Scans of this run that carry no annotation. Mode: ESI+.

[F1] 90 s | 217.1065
M/Z & Height \\
217.1044 & 1000 \\
86.0945 & 148 \\
133.1019 & 119 \\
190.9611 & 110 \\
193.9855 & 106 \\
186.1897 & 103 \\
198.1845 & 100 \\
163.1091 & 97 \\
171.0357 & 90 \\
193.0033 & 90 \\

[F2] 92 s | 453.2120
M/Z & Height \\
451.2168 & 1000 \\
453.2106 & 967 \\
393.2088 & 126 \\

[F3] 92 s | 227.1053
M/Z & Height \\
227.1071 & 1000 \\
184.9714 & 253 \\
189.0458 & 227 \\
163.9385 & 220 \\
121.1026 & 206 \\
161.0630 & 181 \\
139.0509 & 159 \\
135.1136 & 119 \\
207.0349 & 116 \\
217.9821 & 116 \\

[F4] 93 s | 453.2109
M/Z & Height \\
453.2096 & 1000 \\
451.2160 & 810 \\
393.2085 & 92 \\

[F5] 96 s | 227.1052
M/Z & Height \\
227.1057 & 1000 \\
121.0935 & 170 \\
136.9523 & 152 \\
181.0356 & 132 \\
205.0952 & 129 \\
163.8588 & 123 \\
209.1166 & 117 \\
181.9484 & 114 \\
155.9807 & 111 \\
163.0289 & 105 \\

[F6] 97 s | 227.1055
M/Z & Height \\
227.1059 & 1000 \\
139.0563 & 208 \\
161.0663 & 137 \\
119.0820 & 120 \\
181.9522 & 118 \\
184.9573 & 118 \\
181.1279 & 115 \\
116.9476 & 105 \\
209.1184 & 100 \\
205.0905 & 98 \\

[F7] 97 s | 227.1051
M/Z & Height \\
227.1054 & 1000 \\
181.9482 & 398 \\
121.1034 & 172 \\
204.9645 & 123 \\
209.1100 & 120 \\
183.0842 & 116 \\
189.0443 & 101 \\
81.0688 & 88 \\
207.0516 & 77 \\
114.9690 & 75 \\

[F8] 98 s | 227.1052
M/Z & Height \\
227.1053 & 1000 \\
119.0017 & 131 \\
186.9608 & 123 \\
152.0601 & 104 \\
207.0555 & 102 \\
135.9267 & 87 \\
204.9659 & 87 \\
163.0303 & 85 \\
140.9768 & 81 \\
149.0099 & 77 \\

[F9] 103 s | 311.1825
M/Z & Height \\
311.1824 & 1000 \\
309.1479 & 152 \\
270.9260 & 143 \\
184.1100 & 130 \\
286.1058 & 121 \\
231.0466 & 112 \\
208.8883 & 109 \\
247.0232 & 109 \\
280.9122 & 109 \\
129.0597 & 106 \\

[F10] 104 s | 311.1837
M/Z & Height \\
311.1816 & 1000 \\
139.0052 & 126 \\
159.0283 & 118 \\
263.1589 & 118 \\
309.1982 & 112 \\
262.9954 & 101 \\
113.9741 & 98 \\
120.0783 & 96 \\
285.1117 & 87 \\
195.0750 & 59 \\

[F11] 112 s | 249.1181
M/Z & Height \\
249.1193 & 1000 \\
126.0454 & 99 \\
163.0298 & 99 \\
159.1018 & 94 \\
201.0771 & 94 \\
207.0577 & 92 \\
225.0603 & 89 \\
93.0722 & 82 \\
138.0561 & 82 \\
205.9825 & 82 \\

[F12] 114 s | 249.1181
M/Z & Height \\
249.1187 & 1000 \\
207.0565 & 141 \\
140.9940 & 56 \\
112.0783 & 51 \\
183.0457 & 51 \\
232.9157 & 49 \\
199.0515 & 46 \\
242.9466 & 46 \\
189.0919 & 45 \\
146.0820 & 44 \\

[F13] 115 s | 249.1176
M/Z & Height \\
249.1172 & 1000 \\
163.0279 & 122 \\
235.1198 & 100 \\
141.0609 & 92 \\
95.0881 & 90 \\
173.0883 & 85 \\
161.0680 & 83 \\
218.1210 & 81 \\
234.0803 & 74 \\
150.9982 & 72 \\

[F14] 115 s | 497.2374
M/Z & Height \\
495.2403 & 1000 \\
497.2372 & 789 \\
453.1989 & 103 \\
437.2281 & 83 \\
251.0890 & 65 \\

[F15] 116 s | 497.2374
M/Z & Height \\
497.2348 & 1000 \\
495.2397 & 879 \\
437.2359 & 165 \\
86.1040 & 63 \\
251.0843 & 63 \\
313.9655 & 47 \\
258.1028 & 46 \\
182.1102 & 43 \\
472.5206 & 43 \\
117.0720 & 42 \\

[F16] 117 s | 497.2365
M/Z & Height \\
497.2372 & 1000 \\
495.2398 & 684 \\
437.2422 & 242 \\
207.0531 & 67 \\
438.2593 & 67 \\
166.9800 & 50 \\
165.0300 & 42 \\
216.8193 & 42 \\
149.0251 & 41 \\
169.0137 & 39 \\

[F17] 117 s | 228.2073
M/Z & Height \\
121.0998 & 1000 \\
204.9696 & 779 \\
181.9476 & 597 \\
163.9385 & 442 \\
181.0367 & 403 \\
208.0585 & 354 \\
167.0668 & 320 \\
163.0275 & 287 \\
119.0846 & 282 \\
136.9554 & 271 \\

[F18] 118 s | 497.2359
M/Z & Height \\
497.2361 & 1000 \\
495.2374 & 613 \\
437.2428 & 110 \\
314.0347 & 38 \\
438.2265 & 37 \\
453.1995 & 35 \\
495.1885 & 31 \\
327.0913 & 28 \\

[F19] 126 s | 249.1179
M/Z & Height \\
249.1187 & 1000 \\
181.0375 & 107 \\
207.0519 & 99 \\
233.0706 & 75 \\
163.0253 & 57 \\
205.0990 & 53 \\
183.0785 & 49 \\
221.0650 & 42 \\
126.0476 & 38 \\
161.0674 & 37 \\

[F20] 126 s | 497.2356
M/Z & Height \\
495.2414 & 1000 \\
497.2356 & 965 \\
437.2396 & 150 \\
438.2372 & 57 \\

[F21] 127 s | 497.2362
M/Z & Height \\
495.2418 & 1000 \\
497.2352 & 933 \\
437.2358 & 190 \\

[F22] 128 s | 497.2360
M/Z & Height \\
497.2373 & 1000 \\
495.2420 & 733 \\
437.2384 & 81 \\

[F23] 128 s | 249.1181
M/Z & Height \\
249.1184 & 1000 \\
161.0655 & 180 \\
207.0564 & 115 \\
163.0284 & 106 \\
196.0861 & 63 \\
110.0976 & 53 \\
113.0344 & 53 \\
202.0957 & 52 \\
233.0685 & 52 \\
145.0174 & 50 \\

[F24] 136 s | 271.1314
M/Z & Height \\
271.1299 & 1000 \\
207.0553 & 318 \\
181.0375 & 227 \\
163.0279 & 208 \\
189.0423 & 202 \\
251.0815 & 191 \\
161.0646 & 149 \\
233.0737 & 142 \\
225.0672 & 134 \\
249.1240 & 130 \\

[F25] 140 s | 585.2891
M/Z & Height \\
585.2891 & 1000 \\
583.2922 & 562 \\
525.2897 & 127 \\
526.2962 & 27 \\

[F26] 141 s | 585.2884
M/Z & Height \\
585.2880 & 1000 \\
583.2936 & 750 \\
525.2894 & 99 \\
526.2894 & 35 \\

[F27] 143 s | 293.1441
M/Z & Height \\
293.1441 & 1000 \\
251.0787 & 215 \\
181.0390 & 161 \\
161.0646 & 145 \\
233.0689 & 143 \\
163.0282 & 139 \\
277.0951 & 138 \\
207.0544 & 133 \\
174.0722 & 122 \\
133.0857 & 109 \\

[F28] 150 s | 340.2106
M/Z & Height \\
133.0859 & 1000 \\
89.0585 & 977 \\
102.0666 & 336 \\
80.0545 & 310 \\
177.1121 & 261 \\
155.0991 & 183 \\
124.0812 & 170 \\
107.0699 & 93 \\
168.1099 & 74 \\
146.0905 & 73 \\

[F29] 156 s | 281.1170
M/Z & Height \\
281.1169 & 1000 \\
107.0483 & 425 \\
145.0621 & 273 \\
263.1085 & 219 \\
219.1122 & 177 \\
86.0965 & 174 \\
133.0641 & 171 \\
236.1348 & 155 \\
234.0954 & 147 \\
279.1600 & 139 \\

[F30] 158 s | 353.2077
M/Z & Height \\
164.0720 & 1000 \\
182.0810 & 691 \\
136.0761 & 667 \\
89.0584 & 119 \\
165.0744 & 112 \\
251.1827 & 78 \\
144.0774 & 69 \\
95.0506 & 67 \\
287.1988 & 66 \\
334.2090 & 66 \\

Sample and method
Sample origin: Homo sapiens
Mass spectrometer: maXis
Run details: method: maXis QTOF LC-MS
Study: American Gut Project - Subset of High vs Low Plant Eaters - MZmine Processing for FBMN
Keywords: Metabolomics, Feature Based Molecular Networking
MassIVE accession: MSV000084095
